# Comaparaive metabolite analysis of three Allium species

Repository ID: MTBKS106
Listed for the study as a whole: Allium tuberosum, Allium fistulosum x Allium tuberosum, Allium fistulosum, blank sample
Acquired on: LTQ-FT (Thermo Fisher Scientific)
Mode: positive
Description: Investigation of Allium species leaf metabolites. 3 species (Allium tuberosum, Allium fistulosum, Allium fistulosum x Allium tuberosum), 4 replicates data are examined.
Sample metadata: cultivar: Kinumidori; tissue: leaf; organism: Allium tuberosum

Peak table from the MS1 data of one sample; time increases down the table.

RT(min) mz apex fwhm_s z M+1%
17.91 383.191 3.2e5 8 1 13
18.07 235.181 2.2e5 17 1 14
18.18 470.108 1.9e5 12 - -
18.24 235.180 1.8e5 12 - -
18.27 235.181 1.7e5 7 - -
18.36 487.193 5.0e5 9 1 15
18.47 470.109 2.8e5 14 1 13
18.50 235.181 2.0e5 10 - -
18.64 235.181 2.2e5 14 - -
18.64 375.238 1.5e5 7 1 20
18.68 761.333 3.3e5 7 - -
18.68 761.133 2.7e5 7 1 22
18.68 761.533 2.5e5 7 - -
18.77 833.317 2.2e5 7 - -
18.77 833.067 1.6e5 7 2 97
18.85 821.259 1.8e5 8 - -
18.85 235.181 1.7e5 10 - -
18.87 766.181 4.9e5 13 1 32
18.90 736.206 3.6e5 9 1 29
18.90 381.102 2.5e5 13 - -
18.90 470.109 2.0e5 9 - -
18.93 380.094 2.0e7 9 1 14
18.93 759.182 1.3e6 8 1 25
18.93 782.248 6.4e5 8 1 39
18.93 906.302 4.7e5 9 1 38
18.93 1138.273 3.3e5 6 1 59
18.93 777.197 2.0e5 9 1 30
18.93 802.268 1.4e5 8 - -
18.95 235.181 2.5e5 9 - -
19.01 770.321 1.8e5 14 1 34
19.19 235.181 2.6e5 25 1 17
19.22 417.176 4.3e5 9 - -
19.22 833.347 2.7e5 7 1 37
19.22 850.373 1.7e5 11 - -
19.22 434.202 1.5e5 9 - -
19.28 393.248 2.9e5 7 - -
19.31 373.222 3.9e5 9 1 23
19.31 391.233 2.0e5 9 1 16
19.34 537.292 2.6e5 11 1 22
19.37 441.233 1.9e5 9 - -
19.49 387.202 2.0e5 7 1 17
19.52 387.093 3.6e5 23 1 16
19.64 323.073 2.6e5 10 1 11
19.66 235.181 2.6e5 24 - -
19.66 393.248 1.8e5 8 1 27
19.66 482.039 1.5e5 18 - -
19.69 389.217 8.7e5 8 1 28
19.71 666.313 2.3e5 11 1 36
19.71 470.109 1.5e5 13 - -
19.74 766.181 7.3e5 8 1 31
19.74 768.306 3.0e5 8 1 37
19.77 380.094 5.4e6 10 1 15
19.80 235.181 2.3e5 10 - -
19.88 235.181 2.1e5 10 - -
19.99 465.234 4.9e5 9 1 14
20.05 949.264 3.3e5 10 1 47
20.12 309.191 2.1e5 15 1 12
20.12 609.272 1.4e5 73 - -
20.15 235.181 2.3e5 13 - -
20.18 537.209 1.4e5 9 - -
20.28 235.181 1.9e5 7 - -
20.31 470.109 6.8e5 18 1 12
20.31 623.292 2.5e5 9 1 32
20.31 461.239 1.5e5 9 1 21
20.37 367.197 1.8e5 9 1 19
20.40 235.181 2.4e5 27 - -
20.55 391.233 1.2e6 9 1 16
20.67 434.202 3.1e5 9 1 26
20.67 465.234 1.5e5 11 - -
20.70 623.292 1.5e5 13 1 44
20.73 461.239 3.3e5 8 1 20
20.79 235.181 2.7e5 26 - -
20.82 391.233 7.2e5 9 1 14
20.82 453.233 1.8e5 9 1 31
20.91 459.223 1.7e5 13 1 25
21.12 479.249 8.0e5 9 1 22
21.31 949.264 4.2e5 9 1 44
21.31 410.218 1.4e5 8 1 23
21.37 529.215 3.5e5 7 1 23
21.37 412.067 1.6e5 7 - -
21.40 982.836 4.7e5 8 3 141
21.40 751.108 1.6e5 8 - -
21.40 395.192 1.4e5 11 - -
21.40 750.858 1.4e5 8 2 101
21.47 235.181 2.5e5 10 - -
21.47 1081.884 1.6e5 8 3 153
21.50 401.108 1.5e5 16 1 16
21.64 507.280 1.7e5 10 1 36
21.64 405.176 1.7e5 12 - -
21.67 235.181 2.3e5 8 - -
21.70 403.124 1.5e5 10 1 19
21.92 395.191 2.0e6 13 1 16
21.92 412.218 3.6e5 13 1 21
21.92 789.377 3.1e5 9 1 36
21.92 449.111 2.5e5 13 1 27
21.92 806.404 1.4e5 9 1 40
22.02 537.291 3.4e5 9 1 22
22.05 235.181 2.6e5 37 - -
22.07 452.064 2.2e5 12 - -
22.07 374.145 1.8e5 11 1 13
22.13 624.304 2.1e5 9 1 29
22.38 235.181 2.4e5 60 - -
22.46 477.233 9.6e5 9 1 21
22.46 531.153 2.3e5 9 1 20
22.46 494.260 1.9e5 9 1 24
22.55 241.074 1.4e5 61 - -
22.58 235.181 2.1e5 8 - -
22.72 375.238 3.2e5 12 1 23
22.72 1106.548 1.8e5 8 2 153
22.79 178.036 2.1e5 8 - -
22.85 178.035 2.3e5 14 - -
22.85 475.217 1.5e5 9 1 21
22.88 457.207 1.5e5 9 1 20
22.88 241.074 1.5e5 24 - -
22.91 419.191 4.6e5 9 1 14
22.94 459.223 2.9e5 35 1 28
22.98 241.074 1.5e5 20 - -
23.10 178.036 2.0e5 9 - -
23.16 178.035 2.4e5 11 - -
23.22 452.228 1.9e5 7 1 21
23.22 409.207 1.9e5 16 1 25
23.37 810.358 6.3e5 9 1 9
23.37 810.107 5.9e5 11 2 69
23.37 809.857 3.5e5 9 1 79
23.40 235.181 2.3e5 7 - -
23.46 452.228 1.9e5 7 - -
23.49 241.074 1.9e5 24 - -
23.67 235.181 2.2e5 11 - -
23.76 459.223 6.4e5 12 1 20
23.84 235.181 2.7e5 21 - -
23.84 388.160 1.8e5 11 1 18
23.87 969.401 3.9e5 9 1 46
23.87 241.074 2.3e5 32 - -
23.93 461.239 4.9e5 11 1 21
24.24 969.400 2.8e5 9 1 46
24.24 235.181 2.6e5 9 - -
24.27 461.239 1.1e6 12 1 22
24.27 515.158 2.5e5 12 1 14
24.27 478.265 1.8e5 12 1 22
24.30 235.181 2.4e5 14 - -
24.36 241.075 2.0e5 9 - -
24.41 461.239 3.4e5 7 - -
24.41 235.181 2.6e5 10 - -
24.50 235.181 2.5e5 34 - -
24.56 241.074 2.5e5 7 - -
24.62 224.012 1.5e5 16 - -
24.62 431.119 1.4e5 9 - -
24.71 241.075 2.5e5 7 - -
24.71 463.254 2.0e5 9 1 18
24.77 454.114 1.9e5 9 - -
25.01 580.167 1.5e5 17 - -
25.05 241.074 2.9e5 24 - -
25.08 563.140 5.2e5 17 1 30
25.24 224.012 1.6e5 27 - -
25.31 241.074 3.2e5 13 1 7
25.40 235.181 2.8e5 36 - -
25.43 1069.798 3.8e5 9 3 172
25.46 235.181 2.6e5 13 - -
25.49 241.074 3.1e5 7 - -
25.58 241.074 3.2e5 9 - -
25.73 235.181 2.4e5 9 - -
25.82 951.389 3.4e5 9 1 44
25.85 442.280 2.0e5 11 1 16
25.88 235.181 2.5e5 10 - -
25.94 241.075 3.3e5 12 - -
25.97 563.140 1.7e5 23 1 35
26.00 235.181 3.5e5 11 1 14
26.00 241.074 3.4e5 13 - -
26.09 235.181 3.0e5 16 1 16
26.21 807.346 2.2e5 7 1 45
26.27 241.075 3.5e5 7 - -
26.30 471.186 3.8e5 11 1 33
26.30 437.238 1.8e5 7 1 24
26.30 488.213 1.7e5 11 1 38
26.30 525.106 1.7e5 11 - -
26.33 241.074 3.6e5 7 - -
26.48 241.075 3.4e5 7 - -
26.48 508.091 2.1e5 10 1 18
26.48 430.171 1.4e5 10 - -
26.51 235.181 2.9e5 14 - -
26.56 807.346 1.5e6 10 1 47
26.56 241.074 3.7e5 23 - -
26.59 235.181 3.4e5 13 - -
26.70 437.238 2.2e5 9 1 16
26.73 224.186 1.6e5 11 - -
26.79 224.186 1.6e5 15 - -
26.89 241.074 4.1e5 21 - -
27.14 235.180 3.0e5 33 1 15
27.17 378.036 3.0e5 11 - -
27.20 241.074 4.2e5 17 - -
27.28 241.074 3.8e5 5 - -
27.28 315.094 2.2e5 8 - -
27.43 380.032 1.8e5 262 - -
27.52 235.181 2.7e5 11 - -
27.58 235.180 3.2e5 17 - -
27.65 241.075 4.1e5 8 - -
27.71 241.074 4.5e5 7 - -
27.74 1102.854 1.9e5 20 2 124
27.77 1103.105 2.8e5 18 2 68
27.80 241.075 4.4e5 7 - -
